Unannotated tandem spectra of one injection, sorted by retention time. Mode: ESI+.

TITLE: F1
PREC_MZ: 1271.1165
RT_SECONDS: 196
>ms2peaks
50.925 : 11 | 106.067 : 9 | 160.043 : 19 | 162.042 : 9 | 174.057 : 11 | 191.087 : 12 | 192.051 : 28 | 230.845 : 10
305.098 : 7 | 328.145 : 9 | 333.081 : 7 | 340.128 : 10 | 350.116 : 100 | 350.739 : 9 | 351.117 : 23 | 352.108 : 8
353.107 : 9 | 372.099 : 21 | 373.099 : 8 | 394.092 : 8 | 413.269 : 9 | 763.280 : 11 | 833.093 : 8 | 922.005 : 18
923.011 : 13 | 943.162 : 8 | 944.915 : 9 | 1200.969 : 11
//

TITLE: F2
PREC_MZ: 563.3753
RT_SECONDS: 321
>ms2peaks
196.894 : 13 | 213.973 : 8 | 269.024 : 11 | 284.922 : 12 | 306.968 : 10 | 311.951 : 15 | 328.967 : 10 | 331.209 : 9
342.821 : 10 | 344.855 : 12 | 350.180 : 14 | 352.931 : 11 | 353.024 : 11 | 358.879 : 18 | 389.916 : 21 | 392.826 : 8
405.018 : 8 | 429.196 : 11 | 440.345 : 8 | 446.817 : 10 | 453.079 : 9 | 481.030 : 14 | 483.435 : 9 | 498.507 : 13
523.071 : 8 | 559.096 : 9 | 560.982 : 10 | 563.377 : 100
//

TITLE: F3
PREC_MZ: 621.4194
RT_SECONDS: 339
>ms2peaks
104.055 : 11 | 115.088 : 8 | 136.915 : 8 | 154.019 : 9 | 157.098 : 9 | 173.988 : 8 | 195.088 : 8 | 217.082 : 9
254.880 : 8 | 277.026 : 9 | 307.886 : 11 | 310.882 : 8 | 311.078 : 10 | 322.097 : 11 | 354.828 : 8 | 362.757 : 7
401.008 : 9 | 429.983 : 7 | 441.991 : 10 | 451.152 : 10 | 463.197 : 8 | 477.988 : 7 | 491.406 : 8 | 501.174 : 8
504.978 : 9 | 558.025 : 8 | 573.048 : 8 | 621.418 : 100
//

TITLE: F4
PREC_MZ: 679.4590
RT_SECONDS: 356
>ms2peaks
80.948 : 18 | 107.041 : 13 | 129.076 : 13 | 213.006 : 10 | 214.151 : 12 | 265.871 : 11 | 282.910 : 11 | 285.037 : 11
294.190 : 10 | 299.200 : 11 | 309.121 : 13 | 315.169 : 10 | 325.217 : 11 | 334.895 : 10 | 348.850 : 10 | 357.085 : 12
360.010 : 10 | 412.797 : 10 | 440.959 : 12 | 452.779 : 10 | 519.151 : 10 | 550.164 : 12 | 562.330 : 11 | 562.952 : 13
617.233 : 10 | 626.523 : 12 | 655.281 : 13 | 679.463 : 100
//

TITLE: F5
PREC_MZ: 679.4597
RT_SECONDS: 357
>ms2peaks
109.105 : 7 | 134.977 : 7 | 140.997 : 8 | 144.988 : 7 | 275.199 : 7 | 316.820 : 10 | 316.886 : 9 | 339.011 : 7
354.940 : 7 | 358.138 : 7 | 362.882 : 9 | 367.002 : 8 | 396.162 : 8 | 409.246 : 7 | 433.030 : 7 | 471.668 : 8
481.113 : 7 | 504.995 : 7 | 516.871 : 7 | 526.979 : 7 | 529.904 : 8 | 545.140 : 7 | 548.328 : 7 | 569.148 : 9
569.446 : 9 | 622.533 : 9 | 665.549 : 7 | 679.459 : 100
//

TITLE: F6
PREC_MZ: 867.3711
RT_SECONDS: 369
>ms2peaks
224.993 : 6 | 245.143 : 6 | 249.180 : 7 | 279.768 : 6 | 301.156 : 7 | 301.318 : 9 | 357.122 : 7 | 366.233 : 6
426.338 : 9 | 435.167 : 6 | 437.195 : 7 | 451.207 : 6 | 453.166 : 100 | 454.174 : 41 | 455.122 : 5 | 455.174 : 41
456.173 : 10 | 543.794 : 6 | 594.826 : 6 | 601.281 : 6 | 633.852 : 7 | 697.004 : 7 | 713.001 : 6 | 723.448 : 7
762.028 : 6 | 810.442 : 5 | 828.967 : 7 | 833.977 : 7
//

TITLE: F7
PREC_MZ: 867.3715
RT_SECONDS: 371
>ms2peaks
201.086 : 3 | 280.917 : 4 | 353.193 : 3 | 356.950 : 4 | 437.188 : 5 | 453.167 : 100 | 454.071 : 4 | 454.173 : 31
455.169 : 11 | 456.173 : 4 | 556.144 : 3 | 558.979 : 4 | 565.049 : 3 | 614.057 : 3 | 762.913 : 4
//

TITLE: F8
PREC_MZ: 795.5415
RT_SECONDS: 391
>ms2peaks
175.138 : 8 | 211.099 : 10 | 226.157 : 9 | 230.911 : 7 | 233.176 : 7 | 245.077 : 10 | 264.134 : 12 | 267.023 : 12
300.280 : 7 | 342.306 : 7 | 349.062 : 9 | 359.214 : 10 | 361.233 : 9 | 393.256 : 9 | 438.196 : 8 | 448.235 : 7
457.295 : 9 | 493.041 : 9 | 494.888 : 11 | 518.241 : 7 | 604.762 : 8 | 633.167 : 7 | 634.333 : 8 | 653.043 : 8
679.000 : 9 | 752.843 : 9 | 792.071 : 9 | 795.541 : 100
//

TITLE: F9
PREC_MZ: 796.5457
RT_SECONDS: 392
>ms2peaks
97.064 : 34 | 184.072 : 32 | 249.083 : 31 | 323.073 : 27 | 330.917 : 34 | 333.068 : 30 | 336.848 : 28 | 351.268 : 33
376.129 : 40 | 380.300 : 31 | 398.686 : 45 | 413.180 : 27 | 470.067 : 32 | 470.800 : 34 | 475.201 : 28 | 485.049 : 25
510.046 : 27 | 530.160 : 27 | 536.353 : 29 | 555.548 : 26 | 556.795 : 29 | 576.150 : 30 | 678.928 : 29 | 686.209 : 29
690.998 : 36 | 693.037 : 33 | 713.033 : 27 | 796.546 : 100
//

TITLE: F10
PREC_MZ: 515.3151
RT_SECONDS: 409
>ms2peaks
86.098 : 8 | 104.109 : 42 | 105.110 : 9 | 184.097 : 7 | 200.078 : 7 | 228.225 : 6 | 245.109 : 6 | 250.013 : 6
291.310 : 6 | 313.278 : 6 | 321.204 : 7 | 357.153 : 6 | 358.176 : 6 | 372.135 : 9 | 402.993 : 9 | 409.705 : 7
433.085 : 6 | 448.888 : 6 | 454.872 : 7 | 458.929 : 6 | 459.249 : 100 | 459.296 : 11 | 460.251 : 8 | 467.219 : 6
478.335 : 6 | 479.171 : 6 | 486.272 : 7 | 495.358 : 6
//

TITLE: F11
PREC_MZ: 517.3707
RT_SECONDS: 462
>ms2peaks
47.057 : 19 | 96.089 : 17 | 115.960 : 11 | 141.992 : 8 | 143.019 : 13 | 160.026 : 12 | 164.923 : 18 | 172.985 : 14
177.056 : 12 | 200.939 : 11 | 217.207 : 10 | 223.926 : 11 | 225.055 : 6 | 225.225 : 10 | 228.176 : 5 | 299.223 : 9
345.236 : 6 | 357.227 : 9 | 373.208 : 13 | 395.126 : 11 | 397.243 : 12 | 428.232 : 9 | 459.290 : 6 | 460.996 : 13
491.771 : 9 | 514.487 : 12 | 515.322 : 12 | 517.372 : 100
//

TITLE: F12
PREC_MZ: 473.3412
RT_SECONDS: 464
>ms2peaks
121.008 : 10 | 133.104 : 11 | 177.133 : 12 | 210.058 : 12 | 213.073 : 8 | 220.026 : 10 | 234.879 : 10 | 241.154 : 10
255.877 : 14 | 255.995 : 14 | 270.975 : 11 | 279.230 : 10 | 291.262 : 7 | 297.288 : 7 | 335.179 : 13 | 339.293 : 8
352.312 : 8 | 357.145 : 11 | 367.254 : 12 | 371.203 : 14 | 375.224 : 9 | 410.401 : 15 | 427.289 : 13 | 433.179 : 8
433.221 : 10 | 457.338 : 9 | 463.728 : 11 | 473.344 : 100
//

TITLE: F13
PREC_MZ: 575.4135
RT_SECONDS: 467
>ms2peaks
104.112 : 10 | 143.017 : 7 | 184.071 : 20 | 215.144 : 11 | 323.274 : 7 | 327.195 : 8 | 340.925 : 14 | 355.213 : 11
355.854 : 7 | 357.153 : 10 | 374.004 : 6 | 383.221 : 11 | 385.251 : 9 | 392.283 : 9 | 406.244 : 10 | 409.785 : 10
486.215 : 11 | 492.966 : 6 | 498.348 : 8 | 505.254 : 9 | 512.181 : 7 | 513.392 : 6 | 517.128 : 6 | 519.957 : 11
527.348 : 7 | 554.617 : 6 | 573.041 : 12 | 575.408 : 100
//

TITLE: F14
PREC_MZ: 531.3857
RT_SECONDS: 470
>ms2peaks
89.003 : 5 | 115.035 : 7 | 120.988 : 6 | 143.021 : 8 | 176.026 : 6 | 195.010 : 5 | 199.148 : 7 | 207.152 : 5
221.059 : 6 | 231.005 : 10 | 231.936 : 6 | 258.076 : 6 | 267.173 : 7 | 285.799 : 6 | 323.145 : 5 | 328.217 : 5
341.204 : 5 | 341.306 : 7 | 355.000 : 5 | 357.777 : 5 | 395.190 : 7 | 401.227 : 5 | 414.236 : 6 | 457.231 : 5
476.984 : 6 | 482.169 : 5 | 494.265 : 5 | 531.386 : 100
//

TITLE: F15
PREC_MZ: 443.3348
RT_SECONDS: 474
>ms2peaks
81.070 : 8 | 133.028 : 7 | 134.018 : 8 | 136.049 : 10 | 157.013 : 6 | 170.985 : 7 | 176.036 : 9 | 186.147 : 10
201.021 : 4 | 202.809 : 7 | 274.119 : 11 | 286.828 : 7 | 296.123 : 7 | 335.285 : 6 | 399.246 : 5 | 409.346 : 5
441.326 : 8 | 441.456 : 7 | 443.335 : 100
//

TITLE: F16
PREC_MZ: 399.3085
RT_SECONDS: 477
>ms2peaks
98.108 : 15 | 98.972 : 9 | 105.074 : 10 | 135.081 : 10 | 137.096 : 14 | 180.955 : 11 | 184.891 : 6 | 193.003 : 10
195.188 : 11 | 203.121 : 9 | 231.156 : 10 | 242.247 : 8 | 243.161 : 10 | 283.260 : 8 | 296.253 : 8 | 296.297 : 16
296.794 : 12 | 296.849 : 13 | 297.301 : 7 | 316.207 : 11 | 319.237 : 11 | 339.344 : 9 | 341.222 : 12 | 341.266 : 10
354.202 : 11 | 361.191 : 8 | 363.320 : 9 | 399.308 : 100
//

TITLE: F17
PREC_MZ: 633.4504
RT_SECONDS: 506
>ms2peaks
215.121 : 11 | 235.071 : 8 | 244.850 : 12 | 259.150 : 12 | 264.263 : 12 | 265.003 : 12 | 281.133 : 14 | 290.923 : 12
292.872 : 8 | 293.253 : 9 | 296.123 : 9 | 303.118 : 10 | 303.180 : 10 | 307.195 : 10 | 322.159 : 11 | 323.248 : 10
340.297 : 10 | 359.131 : 13 | 373.238 : 9 | 378.322 : 13 | 379.327 : 12 | 417.263 : 8 | 451.004 : 15 | 488.105 : 9
512.937 : 13 | 537.158 : 10 | 631.457 : 8 | 633.455 : 100
//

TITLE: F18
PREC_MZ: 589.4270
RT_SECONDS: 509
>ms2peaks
117.093 : 10 | 119.098 : 10 | 158.091 : 12 | 184.140 : 7 | 200.849 : 13 | 201.013 : 9 | 203.095 : 8 | 222.142 : 10
256.959 : 11 | 269.168 : 7 | 280.341 : 7 | 311.292 : 8 | 312.145 : 11 | 335.255 : 8 | 353.276 : 8 | 354.277 : 9
451.110 : 7 | 458.358 : 11 | 487.236 : 10 | 510.554 : 8 | 515.069 : 7 | 529.012 : 8 | 535.400 : 9 | 543.141 : 10
545.293 : 7 | 551.815 : 7 | 567.456 : 10 | 589.427 : 100
//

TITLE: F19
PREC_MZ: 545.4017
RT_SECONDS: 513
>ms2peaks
105.076 : 13 | 120.098 : 8 | 135.003 : 14 | 180.904 : 8 | 184.958 : 8 | 187.078 : 10 | 233.088 : 8 | 271.138 : 9
292.141 : 8 | 298.018 : 8 | 307.244 : 11 | 320.051 : 7 | 405.283 : 14 | 415.110 : 11 | 418.836 : 9 | 429.299 : 9
429.756 : 7 | 430.903 : 7 | 444.183 : 10 | 460.271 : 8 | 461.359 : 9 | 471.361 : 9 | 471.806 : 9 | 477.440 : 9
483.112 : 8 | 543.373 : 8 | 543.415 : 8 | 545.404 : 100
//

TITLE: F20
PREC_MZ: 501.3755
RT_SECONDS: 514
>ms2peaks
48.906 : 9 | 99.079 : 7 | 112.997 : 11 | 129.064 : 13 | 159.115 : 7 | 162.052 : 7 | 186.888 : 9 | 199.937 : 9
213.009 : 11 | 215.127 : 8 | 247.239 : 6 | 260.948 : 5 | 275.117 : 9 | 325.386 : 5 | 344.155 : 9 | 345.129 : 6
356.203 : 6 | 362.201 : 11 | 384.191 : 7 | 388.410 : 8 | 405.379 : 9 | 423.286 : 11 | 445.306 : 5 | 447.221 : 7
457.261 : 7 | 497.102 : 6 | 499.800 : 11 | 501.378 : 100
//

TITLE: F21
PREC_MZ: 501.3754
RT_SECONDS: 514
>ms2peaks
109.099 : 6 | 183.065 : 4 | 193.052 : 5 | 193.116 : 6 | 194.042 : 4 | 246.087 : 5 | 301.135 : 4 | 308.081 : 3
319.130 : 4 | 333.242 : 6 | 341.002 : 2 | 343.219 : 3 | 352.289 : 6 | 359.678 : 6 | 360.308 : 9 | 364.284 : 3
442.994 : 3 | 456.377 : 7 | 467.146 : 3 | 493.174 : 3 | 495.246 : 3 | 499.298 : 5 | 499.351 : 4 | 501.376 : 100
//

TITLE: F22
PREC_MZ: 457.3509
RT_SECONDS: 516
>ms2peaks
121.104 : 13 | 156.142 : 10 | 164.927 : 9 | 186.812 : 7 | 186.915 : 7 | 193.050 : 12 | 252.941 : 14 | 272.958 : 9
284.171 : 10 | 306.067 : 10 | 316.183 : 11 | 326.021 : 7 | 333.224 : 14 | 335.915 : 7 | 336.010 : 8 | 338.276 : 8
409.170 : 13 | 457.351 : 100
//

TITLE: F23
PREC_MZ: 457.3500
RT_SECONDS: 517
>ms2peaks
94.061 : 10 | 149.058 : 10 | 153.021 : 6 | 170.028 : 10 | 184.064 : 7 | 191.099 : 7 | 196.111 : 10 | 239.228 : 5
241.867 : 8 | 253.099 : 8 | 282.274 : 7 | 291.126 : 7 | 298.313 : 4 | 307.258 : 5 | 331.296 : 10 | 343.218 : 11
346.275 : 5 | 354.165 : 6 | 393.330 : 6 | 396.032 : 4 | 455.312 : 6 | 457.348 : 100
//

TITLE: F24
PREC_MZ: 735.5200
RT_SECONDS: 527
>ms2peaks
116.071 : 10 | 142.025 : 10 | 145.100 : 9 | 164.939 : 11 | 184.073 : 100 | 186.074 : 12 | 188.064 : 9 | 237.221 : 11
244.897 : 11 | 289.159 : 11 | 321.778 : 11 | 339.282 : 11 | 364.170 : 10 | 455.274 : 9 | 456.305 : 12 | 495.348 : 12
498.166 : 9 | 519.291 : 12 | 543.493 : 11 | 556.462 : 9 | 573.019 : 10 | 618.354 : 12 | 639.224 : 13 | 697.293 : 13
705.484 : 11 | 726.114 : 16 | 733.761 : 10 | 735.517 : 32
//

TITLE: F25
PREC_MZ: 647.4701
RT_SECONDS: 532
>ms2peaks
73.052 : 14 | 117.091 : 14 | 121.030 : 10 | 155.022 : 16 | 193.149 : 15 | 214.206 : 9 | 255.133 : 10 | 264.841 : 11
273.030 : 14 | 274.181 : 8 | 275.140 : 15 | 277.141 : 8 | 297.171 : 11 | 311.183 : 10 | 314.213 : 10 | 318.874 : 12
319.329 : 13 | 322.045 : 13 | 365.150 : 11 | 404.746 : 12 | 442.948 : 13 | 475.331 : 10 | 495.003 : 12 | 502.764 : 10
506.309 : 9 | 605.358 : 9 | 626.263 : 11 | 647.464 : 100
//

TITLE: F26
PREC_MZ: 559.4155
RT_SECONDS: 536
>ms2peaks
86.869 : 8 | 87.045 : 12 | 95.082 : 8 | 95.105 : 9 | 185.903 : 10 | 197.114 : 8 | 217.885 : 10 | 254.946 : 9
265.139 : 8 | 266.176 : 14 | 285.097 : 7 | 295.101 : 7 | 301.159 : 8 | 331.007 : 10 | 339.297 : 8 | 363.211 : 9
385.149 : 7 | 397.382 : 8 | 411.090 : 12 | 421.333 : 10 | 476.229 : 9 | 482.968 : 7 | 499.271 : 9 | 536.053 : 9
543.373 : 7 | 556.612 : 10 | 557.367 : 7 | 559.419 : 100
//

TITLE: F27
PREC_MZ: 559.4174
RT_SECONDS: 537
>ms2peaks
87.045 : 9 | 175.128 : 9 | 184.073 : 11 | 208.043 : 9 | 216.921 : 8 | 221.009 : 10 | 223.065 : 9 | 225.046 : 13
242.854 : 10 | 247.886 : 9 | 283.274 : 11 | 285.020 : 11 | 300.063 : 10 | 340.895 : 12 | 344.055 : 9 | 358.062 : 10
362.034 : 11 | 399.231 : 9 | 417.125 : 10 | 421.241 : 12 | 421.346 : 10 | 427.304 : 11 | 466.231 : 9 | 492.203 : 8
498.281 : 9 | 515.290 : 11 | 515.331 : 9 | 559.417 : 100
//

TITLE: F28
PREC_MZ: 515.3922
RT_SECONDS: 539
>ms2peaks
105.076 : 6 | 107.086 : 6 | 133.088 : 7 | 143.020 : 6 | 145.064 : 8 | 196.869 : 4 | 200.956 : 5 | 201.038 : 4
205.086 : 6 | 242.923 : 4 | 248.754 : 5 | 256.263 : 12 | 257.265 : 5 | 268.940 : 5 | 279.154 : 5 | 303.122 : 7
303.233 : 6 | 343.038 : 6 | 347.163 : 7 | 370.304 : 7 | 375.917 : 4 | 451.317 : 4 | 458.559 : 6 | 479.345 : 5
494.791 : 6 | 512.503 : 4 | 513.491 : 5 | 515.390 : 100
//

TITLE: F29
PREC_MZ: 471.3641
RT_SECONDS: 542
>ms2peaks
86.098 : 12 | 89.061 : 10 | 104.067 : 11 | 107.084 : 7 | 111.038 : 7 | 140.069 : 10 | 161.132 : 11 | 171.014 : 12
184.072 : 8 | 214.820 : 10 | 283.140 : 9 | 310.972 : 7 | 311.292 : 11 | 329.157 : 7 | 343.159 : 9 | 343.218 : 7
361.266 : 7 | 363.177 : 9 | 388.151 : 7 | 391.357 : 13 | 399.278 : 9 | 399.746 : 10 | 433.472 : 10 | 450.227 : 7
469.261 : 7 | 469.300 : 7 | 469.391 : 8 | 471.363 : 100
//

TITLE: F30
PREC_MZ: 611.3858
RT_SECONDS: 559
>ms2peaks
87.042 : 29 | 90.062 : 20 | 117.091 : 19 | 157.085 : 20 | 176.102 : 17 | 204.130 : 19 | 233.170 : 15 | 251.154 : 26
261.171 : 16 | 295.306 : 21 | 305.948 : 17 | 313.311 : 15 | 329.204 : 15 | 337.972 : 18 | 354.250 : 19 | 360.749 : 17
371.168 : 19 | 393.014 : 17 | 448.301 : 17 | 472.859 : 17 | 472.963 : 17 | 541.187 : 17 | 574.280 : 24 | 606.796 : 15
608.448 : 15 | 609.361 : 21 | 609.497 : 15 | 611.380 : 100
//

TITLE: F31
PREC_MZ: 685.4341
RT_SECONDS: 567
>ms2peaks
131.089 : 6 | 134.025 : 10 | 146.909 : 6 | 164.921 : 7 | 178.060 : 6 | 184.073 : 10 | 195.146 : 6 | 199.129 : 7
231.156 : 6 | 299.168 : 7 | 320.214 : 6 | 350.921 : 6 | 378.983 : 7 | 381.301 : 9 | 384.798 : 7 | 451.806 : 8
496.747 : 6 | 539.377 : 7 | 549.082 : 8 | 552.334 : 6 | 559.011 : 8 | 575.114 : 6 | 586.391 : 6 | 603.955 : 6
638.359 : 6 | 669.950 : 8 | 683.438 : 14 | 685.436 : 100
//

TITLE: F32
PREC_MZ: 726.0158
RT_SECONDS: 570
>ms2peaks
115.076 : 14 | 117.089 : 13 | 170.048 : 15 | 175.133 : 20 | 184.072 : 11 | 186.122 : 12 | 215.103 : 14 | 215.148 : 18
233.172 : 11 | 273.694 : 10 | 291.209 : 21 | 327.188 : 11 | 350.258 : 11 | 383.279 : 10 | 389.123 : 11 | 452.292 : 11
454.133 : 11 | 467.381 : 12 | 523.380 : 10 | 528.673 : 10 | 558.343 : 12 | 609.773 : 13 | 685.435 : 100 | 685.542 : 16
686.441 : 68 | 687.443 : 15 | 688.416 : 11 | 714.536 : 13
//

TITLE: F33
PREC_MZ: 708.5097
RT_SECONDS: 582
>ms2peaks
138.136 : 10 | 165.090 : 10 | 184.073 : 18 | 186.119 : 9 | 307.261 : 9 | 439.200 : 14 | 439.282 : 9 | 440.217 : 9
461.700 : 9 | 495.113 : 12 | 495.265 : 32 | 495.318 : 9 | 551.328 : 67 | 552.332 : 26 | 553.333 : 9 | 591.364 : 9
603.398 : 9 | 607.389 : 59 | 608.392 : 30 | 608.463 : 9 | 609.311 : 11 | 609.397 : 13 | 609.920 : 11 | 663.450 : 100
664.453 : 23 | 665.454 : 15 | 705.423 : 9 | 708.500 : 14
//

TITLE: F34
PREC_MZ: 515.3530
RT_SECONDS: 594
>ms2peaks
117.959 : 11 | 126.027 : 12 | 140.959 : 10 | 161.031 : 20 | 171.017 : 13 | 177.127 : 15 | 184.899 : 15 | 193.011 : 10
235.846 : 15 | 245.146 : 15 | 255.137 : 15 | 283.264 : 10 | 325.153 : 12 | 336.804 : 12 | 346.012 : 13 | 361.195 : 15
363.795 : 12 | 408.446 : 12 | 411.344 : 11 | 413.253 : 10 | 413.463 : 10 | 415.800 : 11 | 427.797 : 13 | 442.843 : 11
453.333 : 11 | 469.301 : 17 | 478.140 : 12 | 515.355 : 100
//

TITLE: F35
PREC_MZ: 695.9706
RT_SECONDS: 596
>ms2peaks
80.039 : 34 | 87.046 : 77 | 145.088 : 34 | 171.823 : 38 | 190.904 : 31 | 200.122 : 100 | 200.148 : 67 | 203.128 : 96
204.130 : 47 | 215.141 : 43 | 229.138 : 65 | 233.175 : 62 | 256.157 : 39 | 258.161 : 41 | 261.169 : 45 | 287.180 : 43
319.205 : 42 | 331.224 : 32 | 342.766 : 30 | 350.263 : 32 | 358.823 : 35 | 399.250 : 33 | 475.293 : 39 | 607.370 : 34
611.630 : 36 | 648.409 : 31 | 648.986 : 33 | 690.420 : 31
//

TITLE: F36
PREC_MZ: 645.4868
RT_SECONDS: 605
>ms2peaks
113.128 : 14 | 117.088 : 12 | 169.093 : 12 | 177.114 : 11 | 183.953 : 9 | 185.883 : 9 | 200.148 : 11 | 261.230 : 8
264.274 : 21 | 273.128 : 9 | 282.307 : 9 | 283.099 : 16 | 284.811 : 9 | 285.832 : 8 | 295.190 : 10 | 298.910 : 11
311.260 : 11 | 311.288 : 12 | 336.986 : 12 | 390.339 : 10 | 405.330 : 9 | 438.807 : 9 | 446.809 : 10 | 461.025 : 11
501.436 : 10 | 555.992 : 11 | 629.500 : 11 | 645.489 : 100
//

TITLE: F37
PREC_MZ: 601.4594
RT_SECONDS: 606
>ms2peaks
109.103 : 17 | 138.997 : 15 | 148.082 : 13 | 156.998 : 22 | 162.084 : 19 | 163.111 : 20 | 181.961 : 18 | 183.116 : 15
242.281 : 16 | 277.220 : 18 | 284.838 : 16 | 297.122 : 15 | 325.292 : 15 | 348.783 : 16 | 349.894 : 16 | 350.202 : 15
367.435 : 19 | 371.227 : 19 | 375.246 : 18 | 453.349 : 18 | 545.445 : 12 | 547.327 : 15 | 555.435 : 16 | 557.296 : 16
573.422 : 14 | 595.523 : 12 | 598.481 : 17 | 601.461 : 100
//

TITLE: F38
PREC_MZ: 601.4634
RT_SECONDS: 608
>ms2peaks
80.946 : 12 | 91.055 : 8 | 99.042 : 16 | 135.012 : 11 | 139.084 : 17 | 151.013 : 21 | 164.982 : 14 | 168.120 : 9
171.107 : 13 | 184.888 : 10 | 200.917 : 13 | 203.126 : 14 | 258.989 : 10 | 274.965 : 11 | 290.143 : 10 | 344.715 : 9
359.206 : 8 | 415.247 : 11 | 461.380 : 10 | 467.033 : 8 | 474.980 : 8 | 492.493 : 9 | 515.019 : 12 | 537.020 : 10
554.302 : 8 | 563.423 : 12 | 593.018 : 10 | 601.458 : 100
//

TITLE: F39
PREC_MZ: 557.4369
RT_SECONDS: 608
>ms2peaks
90.979 : 11 | 132.984 : 8 | 140.963 : 9 | 142.820 : 8 | 166.057 : 9 | 184.888 : 8 | 233.197 : 9 | 242.845 : 11
257.125 : 13 | 287.134 : 11 | 300.321 : 13 | 321.132 : 8 | 332.861 : 11 | 355.074 : 14 | 369.317 : 8 | 392.010 : 8
406.035 : 8 | 427.319 : 9 | 436.295 : 11 | 439.307 : 10 | 485.193 : 9 | 487.218 : 10 | 515.312 : 9 | 535.321 : 8
535.882 : 9 | 554.367 : 20 | 554.424 : 9 | 557.438 : 100
//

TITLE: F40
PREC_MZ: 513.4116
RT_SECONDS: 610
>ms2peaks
90.975 : 10 | 117.093 : 10 | 134.014 : 12 | 136.025 : 9 | 184.891 : 17 | 185.884 : 10 | 204.853 : 13 | 206.892 : 9
232.079 : 9 | 254.252 : 12 | 256.268 : 10 | 262.073 : 12 | 283.287 : 10 | 307.181 : 8 | 308.807 : 8 | 334.805 : 9
360.980 : 9 | 379.994 : 12 | 399.235 : 10 | 406.777 : 9 | 408.790 : 12 | 426.804 : 13 | 467.000 : 12 | 469.439 : 10
474.673 : 10 | 499.294 : 16 | 511.407 : 10 | 513.413 : 100
//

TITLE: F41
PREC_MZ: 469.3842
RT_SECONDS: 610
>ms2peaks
97.105 : 7 | 114.067 : 6 | 118.967 : 9 | 140.040 : 9 | 154.080 : 6 | 155.153 : 8 | 162.911 : 9 | 162.997 : 6
169.114 : 11 | 174.009 : 7 | 184.884 : 10 | 185.889 : 6 | 200.863 : 9 | 209.070 : 6 | 219.095 : 6 | 248.030 : 7
255.229 : 6 | 284.983 : 7 | 285.806 : 6 | 304.983 : 7 | 386.079 : 7 | 425.312 : 6 | 430.969 : 6 | 466.351 : 8
466.544 : 10 | 467.304 : 7 | 467.365 : 6 | 469.385 : 100
//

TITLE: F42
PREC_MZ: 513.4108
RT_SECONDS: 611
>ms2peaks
176.078 : 10 | 190.904 : 9 | 199.213 : 15 | 228.925 : 10 | 252.903 : 14 | 257.275 : 7 | 287.172 : 7 | 289.362 : 8
291.802 : 7 | 304.983 : 7 | 315.879 : 11 | 345.125 : 9 | 346.826 : 14 | 346.856 : 9 | 354.288 : 10 | 357.340 : 10
361.860 : 15 | 373.985 : 11 | 377.151 : 10 | 409.829 : 13 | 414.001 : 9 | 440.183 : 7 | 457.350 : 12 | 458.154 : 7
469.327 : 8 | 485.251 : 12 | 494.336 : 9 | 513.413 : 100
//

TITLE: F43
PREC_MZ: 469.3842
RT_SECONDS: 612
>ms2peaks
109.105 : 9 | 110.955 : 4 | 134.126 : 7 | 154.082 : 7 | 162.911 : 4 | 176.068 : 7 | 184.882 : 13 | 191.102 : 7
211.003 : 8 | 229.003 : 6 | 243.849 : 4 | 275.120 : 4 | 282.732 : 7 | 284.811 : 6 | 292.263 : 6 | 295.825 : 6
312.977 : 6 | 373.331 : 6 | 425.308 : 7 | 438.274 : 9 | 463.492 : 3 | 469.387 : 100
//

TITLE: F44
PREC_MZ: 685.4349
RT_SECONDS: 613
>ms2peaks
87.048 : 8 | 102.955 : 8 | 117.095 : 7 | 142.167 : 6 | 143.072 : 5 | 164.918 : 5 | 175.030 : 7 | 186.963 : 6
249.974 : 6 | 256.914 : 5 | 284.826 : 7 | 310.836 : 6 | 351.003 : 6 | 365.700 : 7 | 366.796 : 5 | 368.782 : 6
382.858 : 6 | 413.705 : 6 | 423.285 : 7 | 427.241 : 6 | 440.223 : 5 | 496.254 : 5 | 533.331 : 5 | 574.980 : 6
609.393 : 6 | 621.699 : 6 | 683.404 : 5 | 685.430 : 100
//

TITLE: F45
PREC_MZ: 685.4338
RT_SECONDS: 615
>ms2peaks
88.051 : 9 | 99.077 : 8 | 109.132 : 8 | 111.080 : 11 | 133.930 : 8 | 143.105 : 9 | 148.007 : 11 | 175.132 : 7
181.873 : 8 | 184.072 : 7 | 233.959 : 9 | 242.857 : 10 | 262.836 : 8 | 312.007 : 8 | 344.770 : 10 | 359.202 : 7
391.247 : 8 | 417.246 : 15 | 427.348 : 11 | 431.748 : 11 | 473.309 : 9 | 513.436 : 7 | 621.505 : 10 | 632.921 : 11
642.216 : 9 | 643.476 : 8 | 683.408 : 9 | 685.429 : 100
//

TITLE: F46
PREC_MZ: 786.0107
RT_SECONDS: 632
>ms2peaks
115.073 : 39 | 130.100 : 52 | 132.101 : 48 | 133.083 : 34 | 145.085 : 35 | 145.105 : 43 | 161.084 : 39 | 181.953 : 37
184.069 : 46 | 196.141 : 38 | 200.117 : 100 | 258.168 : 39 | 261.166 : 36 | 271.986 : 35 | 285.834 : 39 | 306.811 : 46
358.829 : 42 | 378.913 : 35 | 389.330 : 36 | 415.220 : 41 | 446.691 : 37 | 452.740 : 36 | 638.715 : 35 | 642.559 : 39
647.993 : 35 | 650.540 : 41 | 783.556 : 71 | 786.014 : 70
//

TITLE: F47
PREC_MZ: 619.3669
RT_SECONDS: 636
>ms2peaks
90.979 : 17 | 163.147 : 10 | 173.163 : 15 | 184.896 : 11 | 202.968 : 14 | 207.038 : 11 | 279.021 : 11 | 284.819 : 10
286.811 : 12 | 327.325 : 10 | 336.254 : 12 | 357.732 : 11 | 369.799 : 10 | 396.990 : 10 | 431.344 : 9 | 481.349 : 10
551.167 : 10 | 573.366 : 21 | 574.338 : 9 | 576.355 : 13 | 576.871 : 12 | 587.398 : 11 | 594.933 : 11 | 601.448 : 12
616.379 : 11 | 616.588 : 15 | 617.431 : 12 | 619.366 : 100
//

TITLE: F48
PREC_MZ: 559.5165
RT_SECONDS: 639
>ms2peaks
87.043 : 6 | 107.968 : 5 | 120.002 : 5 | 133.106 : 4 | 135.000 : 4 | 158.962 : 4 | 162.969 : 5 | 184.889 : 9
200.987 : 4 | 207.109 : 5 | 233.170 : 4 | 233.936 : 4 | 237.218 : 4 | 291.982 : 4 | 330.855 : 6 | 348.802 : 5
358.890 : 5 | 373.316 : 5 | 418.096 : 4 | 457.316 : 4 | 470.322 : 4 | 471.854 : 4 | 501.370 : 5 | 531.273 : 4
556.369 : 4 | 557.426 : 4 | 557.498 : 7 | 559.518 : 100
//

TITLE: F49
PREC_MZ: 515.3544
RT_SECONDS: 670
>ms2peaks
80.952 : 9 | 90.975 : 17 | 158.970 : 10 | 181.957 : 11 | 184.899 : 11 | 226.956 : 10 | 227.960 : 12 | 239.031 : 10
242.851 : 10 | 257.007 : 10 | 275.274 : 11 | 280.124 : 12 | 283.268 : 10 | 285.271 : 10 | 299.006 : 9 | 311.130 : 9
327.195 : 9 | 329.164 : 10 | 363.790 : 10 | 381.327 : 10 | 396.288 : 11 | 443.156 : 11 | 449.266 : 16 | 469.324 : 9
470.351 : 11 | 503.280 : 19 | 513.411 : 10 | 515.354 : 100
//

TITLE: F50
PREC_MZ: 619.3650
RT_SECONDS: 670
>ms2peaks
155.968 : 10 | 158.964 : 13 | 181.945 : 10 | 184.904 : 10 | 191.137 : 11 | 215.018 : 9 | 247.063 : 9 | 275.057 : 13
284.080 : 10 | 284.817 : 12 | 314.865 : 11 | 319.918 : 13 | 349.834 : 13 | 380.745 : 12 | 394.920 : 13 | 404.990 : 9
422.435 : 10 | 464.823 : 13 | 487.345 : 10 | 554.376 : 11 | 615.584 : 11 | 616.387 : 12 | 616.437 : 12 | 616.578 : 12
616.718 : 11 | 617.405 : 15 | 617.459 : 12 | 619.362 : 100
//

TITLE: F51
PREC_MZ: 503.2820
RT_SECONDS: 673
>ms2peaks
135.002 : 16 | 138.066 : 12 | 149.136 : 12 | 162.992 : 14 | 175.030 : 11 | 184.018 : 11 | 184.072 : 18 | 184.895 : 11
195.101 : 11 | 216.920 : 12 | 241.042 : 11 | 252.871 : 13 | 295.166 : 13 | 298.996 : 11 | 311.007 : 16 | 316.981 : 12
378.190 : 13 | 399.232 : 11 | 400.955 : 11 | 413.317 : 15 | 437.234 : 14 | 439.311 : 13 | 457.276 : 27 | 458.271 : 13
474.399 : 12 | 501.339 : 40 | 501.498 : 12 | 503.281 : 100
//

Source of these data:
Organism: Mus musculus
Acquired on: maXis
This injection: method: extraction ethanol-water (9:1); C18 positive ESI; sex: female; health: healthy; extract: ethanol-water (9:1); genotype: specific pathogen free
Project: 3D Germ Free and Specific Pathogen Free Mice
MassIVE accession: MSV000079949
